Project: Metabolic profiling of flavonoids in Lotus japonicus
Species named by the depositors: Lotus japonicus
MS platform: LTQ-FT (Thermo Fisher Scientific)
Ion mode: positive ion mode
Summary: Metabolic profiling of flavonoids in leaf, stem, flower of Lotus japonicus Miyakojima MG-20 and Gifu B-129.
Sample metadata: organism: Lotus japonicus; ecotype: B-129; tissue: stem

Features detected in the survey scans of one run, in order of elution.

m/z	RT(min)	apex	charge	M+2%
454.0654	40.03	1.2e4	2	-
907.2674	40.03	1.1e4	-	-
481.1857	40.03	1.0e4	-	-
875.3296	40.03	8.5e3	-	-
807.2705	40.04	1.0e4	1	-
235.1803	40.06	2.8e4	-	-
304.0529	40.06	1.8e4	-	-
924.0988	40.06	1.7e4	1	-
894.1669	40.06	1.3e4	-	-
1106.1954	40.06	8.4e3	-	-
888.1496	40.07	3.3e4	2	-
437.0954	40.07	2.5e4	1	-
1357.1793	40.07	1.7e4	-	-
567.1342	40.09	2.0e4	1	-
1043.3644	40.09	1.8e4	1	-
435.1019	40.09	1.6e4	1	-
923.0954	40.11	3.5e4	-	-
671.1077	40.11	2.5e4	2	-
303.0468	40.11	1.8e4	-	-
446.0815	40.11	1.1e4	-	-
907.1322	40.11	9.2e3	-	-
1027.9569	40.11	8.6e3	-	-
218.0476	40.12	2.2e4	-	-
869.1760	40.12	1.2e4	1	-
218.0461	40.12	1.1e4	-	-
1105.1914	40.12	1.1e4	2	-
1173.3283	40.12	9.8e3	1	-
886.2029	40.12	9.1e3	-	-
935.0852	40.14	1.4e4	-	-
445.5746	40.14	1.2e4	2	-
1358.1823	40.14	9.5e3	1	-
609.0994	40.14	8.7e3	-	-
445.5799	40.15	2.7e4	2	-
1217.1912	40.17	2.2e4	1	31
756.2705	40.17	1.6e4	1	-
667.2972	40.17	1.2e4	1	-
761.2262	40.17	1.0e4	-	-
457.0668	40.19	1.7e4	-	-
1093.1753	40.19	1.1e4	-	-
473.0478	40.19	1.1e4	-	-
